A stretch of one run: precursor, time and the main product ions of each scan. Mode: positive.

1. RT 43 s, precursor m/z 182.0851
91.059 = 100%
92.063 = 10%
95.054 = 48%
97.975 = 4%
103.059 = 3%
105.049 = 11%
107.055 = 20%
109.070 = 7%
110.076 = 8%
113.967 = 5%
118.069 = 7%
119.054 = 51%
120.056 = 6%
123.049 = 45%
124.050 = 3%
136.080 = 63%
137.082 = 5%
147.048 = 5%

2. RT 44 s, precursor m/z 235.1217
70.072 = 6%
81.051 = 3%
82.057 = 7%
83.065 = 6%
86.101 = 3%
93.050 = 5%
110.076 = 100%
111.078 = 5%
121.041 = 4%
138.069 = 2%
149.074 = 2%
154.076 = 4%
162.107 = 18%
166.066 = 4%
190.102 = 3%
207.127 = 7%
217.110 = 8%
235.122 = 57%

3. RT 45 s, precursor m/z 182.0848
77.043 = 4%
91.059 = 100%
92.062 = 10%
95.054 = 47%
97.974 = 5%
103.060 = 5%
105.050 = 15%
107.054 = 13%
109.070 = 7%
113.967 = 8%
118.071 = 7%
119.054 = 59%
120.058 = 5%
123.048 = 42%
124.052 = 4%
136.080 = 60%
137.082 = 8%
147.048 = 7%

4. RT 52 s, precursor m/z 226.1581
70.072 = 23%
84.049 = 9%
84.086 = 17%
98.066 = 14%
110.074 = 9%
112.078 = 8%
120.085 = 6%
125.075 = 100%
126.076 = 6%
129.109 = 8%
130.090 = 7%
153.071 = 6%
154.078 = 46%
155.083 = 6%
172.956 = 6%
181.139 = 16%
209.131 = 91%
211.151 = 5%

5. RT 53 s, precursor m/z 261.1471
70.071 = 12%
72.085 = 4%
84.050 = 28%
84.086 = 47%
86.102 = 100%
87.101 = 4%
102.056 = 5%
110.075 = 13%
120.083 = 6%
129.107 = 11%
130.053 = 15%
130.090 = 14%
131.058 = 5%
147.115 = 10%
148.065 = 12%
197.169 = 4%
246.088 = 5%
258.146 = 4%

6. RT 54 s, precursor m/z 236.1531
70.072 = 34%
72.089 = 7%
84.049 = 31%
84.087 = 96%
85.090 = 7%
91.060 = 7%
110.075 = 75%
111.078 = 6%
129.106 = 100%
130.054 = 23%
130.104 = 8%
136.079 = 15%
138.133 = 11%
146.061 = 7%
162.107 = 9%
183.154 = 22%
210.166 = 7%
217.113 = 9%

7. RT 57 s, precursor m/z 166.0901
77.045 = 4%
79.060 = 4%
91.059 = 7%
93.075 = 7%
95.054 = 4%
102.052 = 1%
103.059 = 71%
104.062 = 6%
105.050 = 11%
107.054 = 2%
118.070 = 1%
119.077 = 2%
120.085 = 100%
121.088 = 10%

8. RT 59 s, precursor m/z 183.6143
70.072 = 4%
81.050 = 2%
82.060 = 2%
83.066 = 20%
86.102 = 9%
91.059 = 11%
93.050 = 14%
95.055 = 5%
97.975 = 2%
110.076 = 100%
111.077 = 6%
116.075 = 3%
119.054 = 8%
121.044 = 2%
123.049 = 6%
136.080 = 10%
137.082 = 2%
156.080 = 4%

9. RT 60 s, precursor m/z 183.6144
70.071 = 4%
81.052 = 3%
83.066 = 16%
86.102 = 6%
91.060 = 14%
93.050 = 12%
95.055 = 8%
97.971 = 2%
110.076 = 100%
111.079 = 8%
113.966 = 2%
116.075 = 2%
119.055 = 10%
123.048 = 6%
136.080 = 16%
137.081 = 2%
156.082 = 3%
166.068 = 2%

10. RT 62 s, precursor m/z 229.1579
69.074 = 8%
70.071 = 100%
72.087 = 15%
84.050 = 20%
84.085 = 7%
85.049 = 9%
86.102 = 60%
87.105 = 6%
110.075 = 13%
116.075 = 13%
125.073 = 9%
127.053 = 5%
129.105 = 6%
130.091 = 9%
141.106 = 13%
169.102 = 9%
181.101 = 24%
229.155 = 6%

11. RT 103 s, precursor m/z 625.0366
393.971 = 2%
413.978 = 1%
415.973 = 2%
455.988 = 2%
475.994 = 2%
477.990 = 4%
540.006 = 10%
541.009 = 1%
558.016 = 4%
622.029 = 100%
623.032 = 19%

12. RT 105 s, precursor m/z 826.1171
188.075 = 35%
189.078 = 5%
203.056 = 6%
205.100 = 21%
540.018 = 4%
622.030 = 100%
623.024 = 14%
624.033 = 4%
644.011 = 8%

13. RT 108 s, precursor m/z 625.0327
393.971 = 2%
413.979 = 1%
415.973 = 1%
455.988 = 2%
475.995 = 2%
477.991 = 4%
540.007 = 10%
541.009 = 1%
558.016 = 3%
622.029 = 100%
623.032 = 19%

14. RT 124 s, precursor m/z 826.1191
188.074 = 25%
189.076 = 7%
203.058 = 2%
205.101 = 23%
622.029 = 100%
623.032 = 13%
624.040 = 4%
644.009 = 2%

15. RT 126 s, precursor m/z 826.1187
188.073 = 24%
189.077 = 2%
203.057 = 1%
205.100 = 19%
206.103 = 2%
621.919 = 2%
622.028 = 100%
623.034 = 15%
624.036 = 2%
644.003 = 3%

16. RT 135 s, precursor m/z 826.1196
146.064 = 1%
188.074 = 29%
189.077 = 4%
205.100 = 17%
206.102 = 2%
622.030 = 100%
623.034 = 15%
624.032 = 2%
644.011 = 1%

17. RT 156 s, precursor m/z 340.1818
70.071 = 21%
110.076 = 100%
111.079 = 8%
130.055 = 21%
147.081 = 22%
155.097 = 56%
186.091 = 9%
227.107 = 13%
244.131 = 16%
248.119 = 14%
249.100 = 26%
260.118 = 8%
266.128 = 57%
287.128 = 7%
288.112 = 29%
305.138 = 34%
323.149 = 39%
324.153 = 8%

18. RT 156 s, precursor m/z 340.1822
70.071 = 19%
110.075 = 100%
130.055 = 16%
147.080 = 14%
155.097 = 54%
186.091 = 10%
221.108 = 7%
227.105 = 10%
244.131 = 10%
248.118 = 7%
249.101 = 25%
260.117 = 9%
266.127 = 43%
267.129 = 7%
287.130 = 7%
288.112 = 21%
305.137 = 23%
323.148 = 33%

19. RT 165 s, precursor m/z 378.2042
70.071 = 3%
72.086 = 2%
84.085 = 2%
110.076 = 3%
116.076 = 17%
117.079 = 2%
119.055 = 2%
129.106 = 3%
136.080 = 100%
137.083 = 10%
156.082 = 3%
190.126 = 2%
215.139 = 1%
221.103 = 4%
233.132 = 2%
235.148 = 19%
236.152 = 2%
249.097 = 1%

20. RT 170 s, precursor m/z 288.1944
69.076 = 6%
70.072 = 4%
72.088 = 9%
84.086 = 3%
86.102 = 100%
87.105 = 6%
110.075 = 5%
112.090 = 2%
116.075 = 4%
118.091 = 24%
119.096 = 2%
120.086 = 3%
129.107 = 35%
143.122 = 12%
157.102 = 3%
171.117 = 6%
175.111 = 21%
215.142 = 2%

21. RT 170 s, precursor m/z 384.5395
70.071 = 52%
84.050 = 15%
101.076 = 24%
110.076 = 100%
127.091 = 27%
155.093 = 52%
183.152 = 36%
207.127 = 20%
215.142 = 44%
217.122 = 21%
235.122 = 24%
237.129 = 17%
249.101 = 19%
259.138 = 34%
266.127 = 68%
286.178 = 24%
315.155 = 15%
363.181 = 30%

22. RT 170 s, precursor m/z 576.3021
70.071 = 10%
110.076 = 15%
155.097 = 15%
217.122 = 72%
229.158 = 10%
235.122 = 22%
245.133 = 10%
259.138 = 12%
266.128 = 30%
314.173 = 100%
315.170 = 13%
331.163 = 8%
363.180 = 34%
405.725 = 8%
419.722 = 12%
428.216 = 16%
500.239 = 12%
573.314 = 11%

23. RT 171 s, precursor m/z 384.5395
70.071 = 44%
84.050 = 19%
101.076 = 24%
110.076 = 100%
127.091 = 24%
155.094 = 53%
183.153 = 17%
207.127 = 17%
215.142 = 45%
217.122 = 17%
235.122 = 22%
237.130 = 12%
249.101 = 15%
259.139 = 33%
266.128 = 61%
272.163 = 12%
315.156 = 16%
363.179 = 28%

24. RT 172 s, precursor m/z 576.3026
70.072 = 9%
101.075 = 11%
110.076 = 16%
155.096 = 14%
217.122 = 82%
226.122 = 8%
235.122 = 22%
259.138 = 9%
266.127 = 36%
314.173 = 100%
315.174 = 20%
331.164 = 10%
363.179 = 38%
405.723 = 9%
419.721 = 13%
428.215 = 18%
500.240 = 13%
573.317 = 14%

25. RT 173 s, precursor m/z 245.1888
69.078 = 4%
70.071 = 8%
84.050 = 52%
84.086 = 7%
86.102 = 100%
110.076 = 4%
129.072 = 5%
129.106 = 7%
130.069 = 11%
132.107 = 7%
140.008 = 6%
158.016 = 9%
169.136 = 5%
176.026 = 5%
197.129 = 10%
227.086 = 5%
228.099 = 4%

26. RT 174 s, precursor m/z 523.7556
70.072 = 19%
84.086 = 12%
110.075 = 43%
129.107 = 23%
133.067 = 12%
147.079 = 13%
183.153 = 18%
201.127 = 18%
213.127 = 32%
215.144 = 12%
217.087 = 10%
217.123 = 100%
218.124 = 14%
227.115 = 18%
244.099 = 13%
244.132 = 72%
245.121 = 16%
314.174 = 41%

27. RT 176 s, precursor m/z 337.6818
70.071 = 54%
72.087 = 34%
84.050 = 12%
84.087 = 7%
115.092 = 8%
129.106 = 8%
130.054 = 62%
136.080 = 56%
143.122 = 95%
144.126 = 8%
147.080 = 82%
171.116 = 15%
227.105 = 27%
233.132 = 65%
234.134 = 8%
244.132 = 100%
245.134 = 9%
261.127 = 13%

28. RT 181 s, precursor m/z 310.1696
61.018 = 11%
70.071 = 60%
84.086 = 32%
86.103 = 8%
104.057 = 38%
110.076 = 14%
120.085 = 51%
129.107 = 34%
130.091 = 39%
147.117 = 50%
217.137 = 46%
218.139 = 8%
226.158 = 13%
228.104 = 8%
244.168 = 100%
245.174 = 14%
251.125 = 13%
300.172 = 14%

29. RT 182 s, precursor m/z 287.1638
70.072 = 72%
110.075 = 17%
112.091 = 49%
113.077 = 17%
116.075 = 52%
120.085 = 26%
127.090 = 34%
129.108 = 8%
140.084 = 8%
154.100 = 10%
155.086 = 23%
157.113 = 19%
169.112 = 50%
186.139 = 87%
197.108 = 18%
214.134 = 100%
215.135 = 12%
217.138 = 10%

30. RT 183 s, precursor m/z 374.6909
70.071 = 19%
84.049 = 10%
84.086 = 9%
104.057 = 12%
120.085 = 14%
129.106 = 17%
130.091 = 18%
140.074 = 9%
147.117 = 38%
167.085 = 81%
185.096 = 44%
217.137 = 32%
226.159 = 14%
233.098 = 19%
243.090 = 15%
244.169 = 100%
245.132 = 9%
245.171 = 11%

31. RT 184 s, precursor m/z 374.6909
70.071 = 26%
84.050 = 11%
102.060 = 10%
104.058 = 15%
120.085 = 15%
122.065 = 11%
129.106 = 18%
130.091 = 20%
147.117 = 43%
167.085 = 88%
168.089 = 9%
185.096 = 44%
217.137 = 33%
226.159 = 10%
233.098 = 18%
244.169 = 100%
245.132 = 10%
245.172 = 12%

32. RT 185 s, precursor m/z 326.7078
70.071 = 57%
72.086 = 32%
84.050 = 9%
86.102 = 44%
130.055 = 48%
147.081 = 72%
148.081 = 6%
169.137 = 70%
170.142 = 7%
183.152 = 17%
185.168 = 51%
197.131 = 11%
211.148 = 6%
213.163 = 30%
227.105 = 27%
244.132 = 100%
245.135 = 8%
310.217 = 9%

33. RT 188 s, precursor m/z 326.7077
70.072 = 70%
72.087 = 35%
84.050 = 11%
86.102 = 42%
115.091 = 7%
130.054 = 59%
147.081 = 84%
169.138 = 78%
170.140 = 8%
183.153 = 13%
185.168 = 70%
197.132 = 18%
211.147 = 12%
213.163 = 33%
227.106 = 33%
244.132 = 100%
245.136 = 12%
310.215 = 8%

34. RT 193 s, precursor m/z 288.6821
70.071 = 15%
83.065 = 2%
86.102 = 7%
93.050 = 2%
95.065 = 4%
110.076 = 100%
111.079 = 7%
116.075 = 25%
138.071 = 5%
155.097 = 2%
178.137 = 41%
179.140 = 4%
181.112 = 4%
206.132 = 4%
223.158 = 44%
224.161 = 6%
251.153 = 16%
252.154 = 3%

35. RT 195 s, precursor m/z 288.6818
70.071 = 14%
83.066 = 2%
86.102 = 6%
93.051 = 2%
95.066 = 5%
110.076 = 100%
111.078 = 6%
116.075 = 24%
138.070 = 4%
155.098 = 3%
178.138 = 41%
179.142 = 4%
181.112 = 3%
206.132 = 4%
223.158 = 41%
224.161 = 5%
251.153 = 17%
252.155 = 3%

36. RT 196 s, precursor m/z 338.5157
70.071 = 30%
84.086 = 22%
110.076 = 100%
111.079 = 7%
116.075 = 11%
120.085 = 16%
129.107 = 20%
130.091 = 15%
139.126 = 8%
147.117 = 27%
217.137 = 12%
226.160 = 7%
239.115 = 11%
244.168 = 38%
245.172 = 7%
248.153 = 9%
266.164 = 11%
313.188 = 7%

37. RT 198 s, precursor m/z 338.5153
70.071 = 20%
84.086 = 14%
110.076 = 100%
116.075 = 12%
120.085 = 13%
129.107 = 23%
130.091 = 13%
139.127 = 8%
147.117 = 21%
155.099 = 7%
166.064 = 6%
184.113 = 6%
217.136 = 8%
239.117 = 17%
244.169 = 41%
245.173 = 6%
248.155 = 6%
266.165 = 8%

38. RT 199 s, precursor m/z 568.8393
70.071 = 10%
86.102 = 5%
115.092 = 4%
129.106 = 7%
133.064 = 8%
198.128 = 8%
213.091 = 14%
226.121 = 29%
227.125 = 4%
230.117 = 100%
231.119 = 11%
243.140 = 3%
339.206 = 18%
340.207 = 3%
440.252 = 3%
468.247 = 29%
469.249 = 9%
553.337 = 3%

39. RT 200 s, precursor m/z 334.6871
70.071 = 43%
86.101 = 33%
88.044 = 9%
110.076 = 17%
120.085 = 10%
125.075 = 21%
141.107 = 24%
156.106 = 43%
167.086 = 52%
183.154 = 9%
184.111 = 27%
195.079 = 16%
201.127 = 100%
202.128 = 6%
212.106 = 45%
229.158 = 37%
239.142 = 12%
309.146 = 15%

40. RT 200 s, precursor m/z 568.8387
70.071 = 10%
86.102 = 4%
115.091 = 4%
129.107 = 9%
133.065 = 7%
198.127 = 7%
213.090 = 16%
226.122 = 33%
227.125 = 4%
230.117 = 100%
231.119 = 13%
243.139 = 5%
339.205 = 18%
340.207 = 4%
440.251 = 5%
468.247 = 29%
469.250 = 7%
553.337 = 3%

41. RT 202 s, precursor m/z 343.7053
70.072 = 61%
112.091 = 36%
120.085 = 12%
127.091 = 21%
142.102 = 9%
154.102 = 9%
155.085 = 28%
157.112 = 16%
169.112 = 53%
186.138 = 34%
197.107 = 29%
214.133 = 100%
215.135 = 12%
217.138 = 16%
229.158 = 32%
274.158 = 8%
294.160 = 7%
311.186 = 14%

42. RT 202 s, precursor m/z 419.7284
70.071 = 57%
120.086 = 11%
127.091 = 17%
133.064 = 15%
138.132 = 9%
155.086 = 100%
156.088 = 9%
183.153 = 52%
213.090 = 32%
217.137 = 61%
230.117 = 93%
231.119 = 10%
240.174 = 19%
245.131 = 40%
252.137 = 32%
337.226 = 42%
365.220 = 15%
399.203 = 26%

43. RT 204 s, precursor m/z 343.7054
70.071 = 73%
112.091 = 35%
115.091 = 6%
120.085 = 13%
127.091 = 20%
140.086 = 6%
142.102 = 6%
154.101 = 9%
155.086 = 26%
157.113 = 15%
169.112 = 56%
186.138 = 36%
197.107 = 27%
214.133 = 100%
215.136 = 11%
217.137 = 13%
229.158 = 28%
311.185 = 11%

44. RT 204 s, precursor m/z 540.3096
70.072 = 14%
86.102 = 15%
141.106 = 13%
155.122 = 19%
183.116 = 14%
183.153 = 9%
195.116 = 10%
200.143 = 86%
201.145 = 10%
211.147 = 10%
215.142 = 100%
216.145 = 14%
228.137 = 9%
308.199 = 16%
312.195 = 8%
391.236 = 9%
409.247 = 13%
537.303 = 11%

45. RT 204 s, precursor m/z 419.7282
70.072 = 59%
86.102 = 9%
120.087 = 15%
127.091 = 25%
133.064 = 16%
155.086 = 98%
183.153 = 53%
213.090 = 30%
217.137 = 64%
218.141 = 9%
230.117 = 100%
240.175 = 21%
245.132 = 44%
252.137 = 26%
337.225 = 30%
365.220 = 15%
399.205 = 24%
400.204 = 8%

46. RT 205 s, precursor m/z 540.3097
70.072 = 19%
86.102 = 13%
141.107 = 11%
155.122 = 19%
167.121 = 7%
183.117 = 13%
183.153 = 12%
195.115 = 7%
200.143 = 73%
201.145 = 10%
211.147 = 14%
215.142 = 100%
216.147 = 13%
308.199 = 16%
312.193 = 7%
391.237 = 9%
409.247 = 13%
537.305 = 12%

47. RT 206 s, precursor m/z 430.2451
70.072 = 7%
72.086 = 3%
84.087 = 3%
86.102 = 3%
99.049 = 5%
102.096 = 4%
115.043 = 13%
116.074 = 3%
120.085 = 4%
123.121 = 23%
129.105 = 4%
159.069 = 30%
176.096 = 6%
216.126 = 100%
217.132 = 13%
242.141 = 6%
263.143 = 5%
430.247 = 13%

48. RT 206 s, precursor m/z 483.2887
70.072 = 28%
86.102 = 21%
98.065 = 6%
110.075 = 9%
120.084 = 9%
126.060 = 6%
155.086 = 7%
183.153 = 27%
195.115 = 10%
211.147 = 31%
215.142 = 100%
216.147 = 14%
294.183 = 7%
308.197 = 22%
312.193 = 8%
365.218 = 7%
391.234 = 11%
409.245 = 11%

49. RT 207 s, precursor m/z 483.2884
70.072 = 27%
86.102 = 20%
126.060 = 10%
169.137 = 7%
183.153 = 28%
195.117 = 6%
211.148 = 31%
215.143 = 100%
216.145 = 11%
229.158 = 7%
294.182 = 7%
308.195 = 12%
312.190 = 7%
391.241 = 8%
408.261 = 6%
409.245 = 11%
426.273 = 11%
440.252 = 7%

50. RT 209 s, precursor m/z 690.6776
120.086 = 31%
195.116 = 16%
212.145 = 16%
226.122 = 26%
244.132 = 14%
269.110 = 29%
278.151 = 17%
296.162 = 19%
323.174 = 27%
331.162 = 49%
363.181 = 14%
380.174 = 25%
395.230 = 19%
397.167 = 23%
428.215 = 100%
429.218 = 25%
673.344 = 20%
682.356 = 16%

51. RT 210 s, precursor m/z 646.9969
70.072 = 28%
120.085 = 42%
195.117 = 25%
226.122 = 31%
230.117 = 24%
244.133 = 23%
266.126 = 27%
278.150 = 19%
323.174 = 19%
331.164 = 47%
363.184 = 26%
395.232 = 23%
419.723 = 21%
428.215 = 100%
429.221 = 25%
567.301 = 20%
616.833 = 19%
617.335 = 21%

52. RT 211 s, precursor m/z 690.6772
120.085 = 31%
183.153 = 33%
211.147 = 32%
217.136 = 25%
226.120 = 26%
229.156 = 39%
245.132 = 25%
249.099 = 31%
269.109 = 31%
326.213 = 26%
331.163 = 52%
344.182 = 27%
360.192 = 24%
362.183 = 34%
380.175 = 22%
397.167 = 28%
428.215 = 100%
429.218 = 25%

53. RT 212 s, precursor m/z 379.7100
70.071 = 64%
72.087 = 36%
102.060 = 11%
118.091 = 23%
120.086 = 36%
141.106 = 16%
143.123 = 28%
169.100 = 14%
171.117 = 25%
183.116 = 20%
199.112 = 41%
217.137 = 100%
218.140 = 20%
227.106 = 37%
229.123 = 24%
245.132 = 42%
268.168 = 15%
344.184 = 13%

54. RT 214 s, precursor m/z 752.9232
215.142 = 100%
216.145 = 11%
217.137 = 12%
226.121 = 17%
227.106 = 13%
229.158 = 14%
316.189 = 14%
340.164 = 38%
344.185 = 49%
425.252 = 11%
453.246 = 30%
537.304 = 10%
540.277 = 10%
588.303 = 11%
635.353 = 9%
638.351 = 19%
653.361 = 26%
654.363 = 12%

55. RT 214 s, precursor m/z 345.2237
70.072 = 23%
86.102 = 10%
110.076 = 100%
111.079 = 8%
116.075 = 17%
138.072 = 9%
166.064 = 17%
178.137 = 35%
183.153 = 7%
206.134 = 7%
223.158 = 73%
224.161 = 10%
229.157 = 14%
234.127 = 9%
251.153 = 64%
252.155 = 8%
261.136 = 6%
330.196 = 6%

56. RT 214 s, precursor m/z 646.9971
70.071 = 22%
120.085 = 42%
155.087 = 33%
195.117 = 21%
217.137 = 27%
226.123 = 33%
227.107 = 25%
229.158 = 100%
235.121 = 20%
266.127 = 30%
278.153 = 24%
323.176 = 20%
331.165 = 36%
344.185 = 44%
363.182 = 34%
419.726 = 24%
428.216 = 78%
573.309 = 20%

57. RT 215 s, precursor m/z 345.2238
70.072 = 31%
86.101 = 11%
110.076 = 100%
111.078 = 7%
116.075 = 11%
138.070 = 10%
166.064 = 14%
178.137 = 45%
183.153 = 6%
211.149 = 5%
223.158 = 89%
224.162 = 9%
229.160 = 18%
234.124 = 8%
251.153 = 60%
252.156 = 10%
261.138 = 4%
330.193 = 6%

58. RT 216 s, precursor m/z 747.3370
70.071 = 14%
116.075 = 5%
129.107 = 5%
147.116 = 10%
211.146 = 6%
213.127 = 8%
215.144 = 9%
217.134 = 7%
226.156 = 7%
229.159 = 12%
230.117 = 4%
232.063 = 4%
244.169 = 91%
245.128 = 4%
245.171 = 12%
357.114 = 24%
358.120 = 7%
747.339 = 100%

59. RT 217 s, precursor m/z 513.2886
70.071 = 17%
120.085 = 21%
126.060 = 7%
171.153 = 33%
195.116 = 11%
199.148 = 10%
217.137 = 22%
227.106 = 7%
245.118 = 100%
246.122 = 12%
342.183 = 36%
343.188 = 9%
358.214 = 12%
427.272 = 16%
455.267 = 33%
456.270 = 10%
472.293 = 14%
486.272 = 7%

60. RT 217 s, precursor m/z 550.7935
70.071 = 12%
133.065 = 7%
136.080 = 32%
155.086 = 21%
183.153 = 21%
213.090 = 15%
217.137 = 20%
229.156 = 7%
230.116 = 100%
231.119 = 12%
235.147 = 19%
245.132 = 16%
252.138 = 15%
263.142 = 11%
326.210 = 7%
337.225 = 38%
365.221 = 22%
399.203 = 10%

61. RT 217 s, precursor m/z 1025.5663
245.117 = 6%
342.183 = 8%
355.162 = 3%
373.174 = 7%
455.266 = 10%
486.270 = 3%
583.325 = 30%
584.328 = 11%
653.403 = 9%
654.406 = 4%
682.393 = 4%
781.461 = 41%
782.465 = 20%
783.468 = 5%
827.430 = 100%
828.434 = 47%
829.436 = 13%
1025.567 = 73%

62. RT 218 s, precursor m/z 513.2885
70.072 = 21%
72.087 = 10%
120.085 = 27%
126.059 = 9%
167.122 = 8%
171.153 = 35%
195.116 = 18%
199.148 = 9%
217.137 = 27%
245.118 = 100%
246.122 = 13%
342.183 = 42%
343.186 = 9%
358.214 = 12%
427.272 = 19%
455.267 = 35%
456.271 = 12%
472.294 = 16%

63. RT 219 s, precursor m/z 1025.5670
245.117 = 5%
342.183 = 9%
355.164 = 3%
373.174 = 6%
455.267 = 9%
456.269 = 3%
583.325 = 32%
584.327 = 11%
653.404 = 8%
654.405 = 4%
682.392 = 3%
781.461 = 40%
782.464 = 20%
783.469 = 5%
827.431 = 100%
828.434 = 48%
829.436 = 12%
1025.567 = 68%

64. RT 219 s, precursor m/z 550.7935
70.071 = 16%
133.065 = 7%
136.080 = 36%
155.086 = 31%
183.153 = 21%
213.090 = 19%
217.138 = 22%
230.117 = 100%
231.120 = 12%
235.146 = 18%
240.173 = 7%
245.131 = 20%
252.138 = 17%
263.142 = 12%
337.226 = 37%
338.228 = 8%
365.220 = 22%
399.205 = 9%

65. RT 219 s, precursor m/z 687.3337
70.072 = 10%
167.086 = 11%
183.153 = 4%
184.111 = 4%
185.095 = 7%
189.090 = 5%
212.106 = 18%
217.085 = 23%
229.158 = 100%
230.161 = 14%
288.122 = 10%
309.148 = 6%
343.201 = 6%
428.217 = 5%
440.252 = 14%
534.221 = 20%
535.223 = 5%
647.305 = 5%

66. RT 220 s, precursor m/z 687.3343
70.071 = 13%
120.085 = 6%
167.085 = 9%
183.154 = 6%
185.095 = 6%
189.092 = 7%
212.106 = 20%
217.085 = 26%
229.158 = 100%
230.161 = 13%
288.122 = 8%
309.148 = 10%
343.200 = 5%
428.215 = 6%
440.252 = 17%
534.219 = 19%
535.224 = 7%
647.305 = 5%

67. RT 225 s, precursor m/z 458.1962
70.071 = 21%
116.076 = 10%
120.085 = 7%
129.107 = 7%
154.056 = 10%
183.152 = 20%
202.057 = 21%
229.157 = 100%
230.053 = 5%
230.161 = 20%
235.150 = 4%

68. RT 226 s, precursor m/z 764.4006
136.079 = 7%
147.081 = 16%
183.151 = 8%
217.136 = 11%
226.127 = 7%
227.109 = 9%
229.159 = 13%
230.114 = 20%
235.154 = 7%
244.132 = 100%
245.135 = 22%
263.144 = 6%
300.122 = 7%
326.208 = 18%
337.226 = 12%
365.220 = 22%
413.201 = 6%
656.327 = 13%

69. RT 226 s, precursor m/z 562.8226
70.071 = 37%
120.085 = 38%
171.153 = 100%
195.116 = 26%
199.111 = 68%
199.148 = 33%
217.137 = 46%
227.106 = 75%
229.121 = 35%
245.131 = 64%
342.183 = 78%
344.184 = 86%
358.215 = 25%
427.272 = 41%
455.267 = 97%
456.270 = 29%
472.292 = 47%
555.329 = 27%

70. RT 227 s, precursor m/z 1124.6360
342.184 = 8%
344.185 = 10%
454.230 = 4%
455.266 = 10%
472.241 = 12%
583.325 = 39%
584.327 = 12%
653.404 = 9%
654.404 = 4%
682.390 = 4%
781.461 = 50%
782.464 = 24%
783.468 = 6%
827.432 = 4%
926.499 = 100%
927.502 = 52%
928.504 = 15%
1124.636 = 99%

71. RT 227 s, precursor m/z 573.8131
70.072 = 22%
72.086 = 12%
110.076 = 5%
126.060 = 5%
171.153 = 59%
172.157 = 8%
187.111 = 7%
199.148 = 18%
215.143 = 5%
217.137 = 10%
245.133 = 6%
344.182 = 9%
425.214 = 8%
426.218 = 35%
426.722 = 10%
474.746 = 100%
475.247 = 53%
475.746 = 16%

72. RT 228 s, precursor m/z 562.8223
70.071 = 40%
72.087 = 29%
120.086 = 43%
171.153 = 100%
195.116 = 26%
199.111 = 66%
199.148 = 39%
217.137 = 46%
227.106 = 67%
229.121 = 35%
245.130 = 63%
342.183 = 82%
344.184 = 80%
358.214 = 29%
427.271 = 41%
455.267 = 96%
456.269 = 27%
472.293 = 45%

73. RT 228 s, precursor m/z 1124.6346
342.183 = 9%
344.183 = 11%
454.230 = 4%
455.267 = 12%
472.241 = 10%
583.324 = 40%
584.327 = 13%
585.327 = 4%
653.404 = 9%
682.391 = 5%
781.461 = 50%
782.465 = 24%
783.466 = 5%
827.431 = 6%
926.498 = 100%
927.501 = 49%
928.504 = 14%
1124.635 = 82%

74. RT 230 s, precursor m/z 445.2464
70.071 = 17%
72.087 = 8%
127.092 = 7%
136.080 = 100%
137.082 = 6%
155.085 = 27%
217.137 = 40%
218.145 = 8%
229.157 = 49%
235.146 = 26%
236.149 = 7%
245.131 = 18%
286.178 = 19%
371.200 = 5%
383.229 = 23%
384.239 = 5%
399.202 = 10%
400.211 = 5%

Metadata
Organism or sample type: Staphylococcus aureus
Mass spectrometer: maXis
Preparation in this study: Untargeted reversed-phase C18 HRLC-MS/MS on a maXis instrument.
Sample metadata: method: RP-C18 untargeted HRLC-MS/MS, maXis; medium: CA-MHB
Title: UCSD U01 iARM Set01 COM01 CA-MHB Metabolomics Untargeted RP-C18
Repository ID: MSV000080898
